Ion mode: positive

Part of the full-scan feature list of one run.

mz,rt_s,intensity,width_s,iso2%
784.580,251,6.3e3,4,-
841.505,252,6.5e3,5,-
272.933,252,4.1e3,3,-
721.295,252,6.1e3,2,-
780.553,252,5.7e3,11,-
781.555,252,4.9e3,3,-
803.427,252,3.7e3,3,-
487.155,253,6.0e3,2,-
836.129,253,5.2e3,3,-
493.166,253,4.4e3,1,-
357.138,253,3.8e3,3,-
261.110,253,3.6e3,1,-
266.170,254,1.1e4,2,-
226.178,254,5.5e3,2,-
247.244,256,1.1e4,3,-
929.490,256,1.0e4,4,-
855.194,256,3.5e3,2,-
929.129,256,2.8e4,4,-
929.308,256,2.0e4,4,-
851.955,256,1.6e4,3,-
786.267,256,1.5e4,4,-
786.573,256,9.1e3,4,-
932.671,256,4.4e3,3,-
946.308,256,4.2e3,3,-
786.416,256,1.4e4,3,-
932.583,256,6.1e3,3,-
934.492,256,4.8e3,3,-
479.142,257,2.5e4,3,102
439.161,257,4.6e3,3,-
797.055,257,5.5e3,4,-
290.075,258,7.3e3,4,-
202.217,258,6.6e3,2,-
177.954,258,3.6e3,16,-
353.229,259,9.2e3,3,-
261.110,259,2.9e4,3,-
272.933,260,5.7e3,11,-
239.966,260,5.4e3,7,-
841.392,260,4.6e3,2,-
199.182,261,1.3e4,2,-
262.236,261,1.1e4,2,-
236.999,261,4.8e3,3,-
255.945,263,8.0e3,29,-
459.306,263,3.7e3,2,-
929.041,263,4.6e3,4,-
780.545,263,4.1e3,4,-
246.151,265,5.1e3,4,-
780.554,265,4.1e3,2,-
177.955,265,3.9e3,3,-
782.567,265,3.6e3,4,-
177.951,265,4.3e3,12,-
181.086,266,1.2e4,2,-
210.185,266,3.5e3,2,-
236.999,266,4.9e3,6,-
893.946,266,3.5e3,2,-
786.599,267,3.8e3,3,-
657.234,268,5.2e3,8,-
841.463,268,3.5e3,3,-
279.092,269,7.8e3,3,-
780.546,269,4.3e3,5,-
782.557,269,3.6e3,3,-
237.002,270,4.7e3,3,-
280.099,271,8.2e3,2,-
181.122,272,4.3e3,3,-
261.110,272,4.0e3,5,-
231.907,272,5.8e3,2,-
782.562,272,4.8e3,5,-
557.219,274,1.5e4,3,-
231.910,274,5.9e3,6,-
780.555,274,4.0e3,3,-
177.953,275,4.4e3,11,-
141.958,275,4.3e3,32,-
782.572,276,3.7e3,4,-
287.173,276,7.1e3,3,-
272.933,277,7.2e3,14,-
236.999,277,5.8e3,13,-
237.002,277,5.5e3,3,-
367.136,278,6.3e3,3,-
115.962,278,4.1e3,33,-
786.596,278,4.0e3,5,-
250.177,279,2.3e4,6,-
231.907,279,6.1e3,6,-
279.092,280,1.1e4,22,-
301.075,280,4.2e3,39,-
290.945,280,3.9e3,49,-
272.936,281,7.2e3,5,-
365.172,282,4.1e3,2,-
780.548,282,3.6e3,11,-
271.188,282,1.1e4,3,-
461.322,282,6.0e3,3,-
139.018,282,5.4e3,124,-
219.899,282,3.4e3,12,-
223.063,283,4.4e3,2,-
247.176,283,4.7e3,3,-
292.153,284,1.9e4,3,-
583.259,284,4.0e3,2,-
177.951,285,4.4e3,9,-
165.046,285,6.2e3,106,-
156.041,286,9.0e3,126,-
236.999,286,6.1e3,10,-
143.997,286,2.6e4,108,-
359.289,287,4.6e3,2,-
128.019,288,8.8e3,125,-
333.110,288,1.6e4,2,-
311.126,288,3.8e3,2,-
208.943,289,6.1e3,121,-
126.995,289,4.4e3,2,-
272.936,290,7.4e3,8,-
231.907,290,6.6e3,5,-
353.156,290,1.7e4,2,-
348.201,290,3.8e3,2,-
126.991,290,4.3e3,33,-
365.277,292,1.0e4,2,-
240.232,292,6.9e3,3,-
343.292,292,4.9e3,2,-
185.114,292,6.7e3,10,-
285.290,293,9.2e3,2,-
130.967,293,2.5e4,110,-
293.092,294,6.2e3,3,-
350.140,294,3.7e3,3,-
231.907,294,5.8e3,2,-
171.138,294,3.9e3,3,-
301.285,295,7.1e3,2,-
256.954,295,3.5e3,25,-
272.933,295,7.9e3,6,-
491.243,296,3.8e3,3,-
595.348,296,1.3e4,3,-
288.291,296,4.8e3,7,-
349.092,297,4.1e3,4,-
229.139,297,3.5e3,4,-
557.162,298,9.2e3,3,-
656.166,298,8.1e3,4,-
498.145,298,4.5e3,3,-
635.645,298,3.9e3,3,-
684.161,298,3.0e4,3,12
348.079,298,1.6e4,4,-
616.751,298,1.6e4,2,-
357.084,298,1.5e4,4,-
336.570,298,1.4e4,4,-
82.014,298,5.9e3,125,-
672.134,298,5.7e3,3,28
635.149,298,5.1e3,4,-
340.089,298,4.2e3,4,-
593.332,299,6.6e3,3,-
385.305,299,5.5e3,3,-
245.077,299,4.3e3,2,-
236.999,299,5.1e3,5,-
198.940,301,1.4e4,33,-
188.921,301,1.3e4,2,-
231.908,301,8.2e3,11,-
151.035,301,7.0e3,57,-
280.095,301,6.3e3,3,-
273.951,301,5.9e3,7,-
100.112,301,5.3e3,1,-
229.143,301,3.9e3,6,-
255.945,301,1.2e4,102,-
272.933,301,7.2e3,2,-
126.993,301,4.3e3,4,-
229.139,301,3.7e3,10,-
331.094,302,2.1e4,3,-
309.113,302,1.5e4,3,-
163.039,302,4.7e3,3,-
347.068,302,3.8e3,2,-
112.978,304,1.5e4,102,-
282.907,304,3.9e3,4,-
282.903,305,3.9e3,8,-
288.291,305,2.3e4,3,-
110.009,305,1.6e4,118,-
761.584,305,3.8e3,9,-
443.231,305,3.9e3,3,-
786.590,306,3.6e3,2,-
535.204,306,1.7e4,2,104
318.106,307,1.1e4,3,49
237.002,307,5.0e3,6,-
256.954,307,3.7e3,9,-
279.092,309,8.2e3,8,-
214.252,309,1.1e4,3,-
251.000,310,4.0e3,3,-
350.988,310,6.8e3,4,-
327.008,310,3.7e3,4,-
329.003,310,3.9e3,3,-
759.579,311,3.5e3,3,-
327.178,311,1.1e4,3,-
256.299,311,8.1e3,3,-
419.241,312,5.5e3,3,-
236.999,312,4.8e3,3,-
462.340,312,3.9e3,2,-
126.991,312,4.9e3,30,-
228.270,313,6.0e3,3,-
237.002,313,5.1e3,2,-
229.139,313,3.5e3,8,-
239.969,314,7.5e3,4,-
184.003,314,1.2e4,108,-
272.936,314,8.0e3,15,-
398.762,314,3.5e3,37,-
231.907,315,6.4e3,5,-
236.999,315,4.9e3,8,-
185.115,316,7.0e3,56,-
158.028,316,2.8e4,125,-
239.966,316,8.0e3,50,-
238.216,316,5.9e3,3,-
218.151,316,5.3e3,75,-
462.340,317,3.7e3,2,-
839.463,317,4.9e3,2,-
232.927,317,7.3e3,54,-
278.082,317,1.9e4,2,-
279.092,318,1.0e4,16,-
280.263,319,1.4e4,3,-
168.024,319,3.6e3,68,-
174.127,319,1.2e4,3,-
324.237,320,6.5e3,2,-
209.190,320,4.0e3,3,-
168.025,321,4.4e3,42,-
158.961,321,1.0e4,112,-
237.002,321,5.4e3,5,-
282.903,321,3.8e3,8,-
453.172,322,3.9e3,3,-
134.117,323,5.9e3,113,-
229.139,323,3.7e3,8,-
272.933,324,7.4e3,3,-
358.295,324,3.7e3,3,-
129.979,324,3.7e3,123,-
415.210,324,7.1e3,3,-
437.193,325,2.2e4,3,-
429.368,326,2.2e4,3,-
346.201,326,1.8e4,3,-
239.966,327,7.9e3,6,-
256.958,327,3.5e3,3,-
325.138,327,9.9e3,3,-
307.128,327,8.7e3,3,-
159.076,327,9.7e3,3,-
482.323,327,7.1e3,3,-
230.122,327,5.6e3,2,-
521.216,327,5.0e3,3,-
492.308,328,4.2e3,2,-
398.760,328,3.5e3,8,-
507.408,329,3.6e3,3,-
337.234,329,4.9e3,6,-
395.330,329,3.9e3,2,-
371.327,329,7.7e3,3,-
393.310,330,1.1e4,3,-
268.264,330,8.1e3,2,-
293.209,330,6.9e3,6,-
225.911,330,3.6e3,37,-
552.258,330,3.5e3,2,-
253.633,330,1.1e4,3,-
104.107,330,7.9e3,3,-
490.289,330,7.2e3,3,-
761.584,330,3.7e3,19,-
457.230,330,1.4e4,2,-
362.891,331,2.4e4,2,-
188.920,331,1.4e4,1,-
101.951,331,1.2e4,1,-
318.877,331,9.6e3,1,-
231.909,331,8.6e3,19,-
316.054,331,8.5e3,2,-
151.035,331,7.4e3,20,-
77.038,331,4.8e3,2,-
100.111,331,4.1e3,2,-
273.956,331,3.7e3,13,-
167.013,331,1.4e4,110,-
256.954,331,3.7e3,21,-
539.210,331,1.2e4,3,-
218.151,331,4.6e3,11,-
318.301,332,2.5e4,3,-
237.002,332,4.8e3,3,-
258.281,332,4.1e3,3,-
531.266,332,6.9e3,2,-
236.999,333,5.0e3,10,-
627.533,333,4.6e3,75,-
272.200,333,9.3e3,2,-
459.377,333,7.6e3,3,-
215.093,333,5.1e3,68,-
786.596,335,3.9e3,33,-
455.385,335,8.5e3,3,-
239.966,335,8.0e3,12,-
786.602,335,3.6e3,3,-
282.903,336,3.7e3,19,-
426.262,336,2.2e4,3,-
346.308,336,5.5e3,3,-
175.133,337,7.6e3,3,-
147.036,337,4.4e3,125,-
382.316,337,1.5e4,3,-
321.130,337,4.3e3,3,-
295.608,337,1.6e4,3,-
569.251,337,9.0e3,2,-
149.059,337,6.3e3,3,-
287.617,337,5.4e3,4,-
237.002,337,4.6e3,3,-
536.284,337,4.5e3,3,-
468.699,337,4.3e3,2,-
321.133,337,4.2e3,2,-
304.104,337,3.8e3,3,-
552.261,338,2.8e4,3,6
262.637,338,1.8e4,3,-
450.295,338,7.7e3,3,-
487.286,338,6.3e3,2,-
506.261,338,4.2e3,3,-
304.611,338,3.7e3,2,-
431.217,338,3.6e3,3,-
254.641,338,6.3e3,3,-
437.195,339,3.6e3,6,-
452.275,340,4.5e3,3,-
350.255,340,4.7e3,5,-
518.323,340,1.7e4,3,-
278.638,341,5.8e3,3,-
228.270,341,1.5e4,2,-
516.304,341,5.1e3,3,-
542.325,341,4.1e3,3,-
272.936,342,7.5e3,12,-
603.534,342,4.1e3,58,-
241.178,342,3.5e3,3,-
284.295,343,1.4e4,3,-
300.290,343,1.2e4,3,-
322.271,343,5.9e3,2,-
266.284,343,5.1e3,3,-
123.040,344,1.1e4,125,-
73.532,344,4.7e3,108,-
399.770,344,4.5e3,61,-
149.060,344,1.3e4,3,-
229.140,344,3.8e3,19,-
232.927,345,6.3e3,19,-
218.151,345,4.1e3,33,-
416.338,345,7.3e3,3,-
61.008,345,7.0e3,109,-
236.999,346,4.9e3,16,-
410.265,346,1.7e4,3,-
242.285,347,6.9e3,2,-
245.618,347,6.2e3,3,-
447.180,347,5.6e3,3,-
474.257,347,4.6e3,3,-
490.227,347,4.0e3,3,-
242.282,347,6.4e3,3,-
275.644,348,7.2e3,5,-
578.275,348,2.4e4,3,6
308.616,348,1.4e4,3,-
258.653,348,9.5e3,4,-
595.267,348,7.9e3,3,-
275.647,348,7.1e3,3,-
300.626,348,5.4e3,3,-
513.299,348,4.2e3,2,-
532.275,348,3.9e3,2,-
476.311,348,5.3e3,5,-
317.109,348,4.6e3,3,-
258.278,349,1.5e4,3,-
440.276,349,9.3e3,5,-
502.295,350,6.2e3,5,-
504.303,350,5.0e3,3,-
260.638,350,9.7e3,3,-
231.907,350,5.1e3,4,-
300.221,351,2.2e4,3,-
277.236,351,1.3e4,3,-
322.295,351,8.7e3,3,-
256.299,351,5.6e3,4,-
321.265,352,2.0e4,3,-
511.156,352,1.5e4,3,-
366.318,352,4.4e3,3,-
527.131,352,8.4e3,3,12
126.990,352,4.7e3,43,-
302.305,352,1.3e4,3,-
284.295,352,3.5e3,3,-
478.292,353,1.4e4,3,-
415.353,353,1.2e4,3,-
337.273,353,6.8e3,3,-
355.206,353,4.8e3,3,-
272.933,354,6.7e3,7,-
125.085,354,3.6e3,15,-
391.244,354,3.5e3,7,-
303.647,354,4.2e3,3,-
280.150,354,1.7e4,3,-
568.339,354,9.7e3,3,-
542.321,355,2.9e4,3,-
604.291,355,1.1e4,3,-
520.573,355,8.0e3,2,-
271.660,355,7.4e3,3,-
240.099,355,5.8e3,3,-
319.192,355,5.7e3,3,-
621.283,355,4.4e3,3,-
313.635,355,3.5e3,2,-
544.337,355,1.4e4,3,-
321.625,355,6.6e3,3,-
225.914,355,3.8e3,2,-
291.196,356,1.2e4,3,-
603.534,356,3.9e3,31,-
282.903,356,3.8e3,6,-
239.614,356,4.2e3,3,-
440.277,356,2.6e4,3,-
81.521,357,1.9e4,107,-
464.317,357,4.6e3,4,-
566.275,357,1.8e4,3,-
302.615,357,1.1e4,3,-
583.263,357,6.0e3,3,-
231.910,357,4.9e3,3,-
464.311,357,4.4e3,3,-
294.629,357,4.0e3,3,-
482.549,358,2.0e4,2,-
526.291,358,1.3e4,3,-
269.643,358,1.0e4,3,-
185.115,358,5.7e3,4,-
398.326,358,1.2e4,3,-
272.933,359,5.6e3,3,-
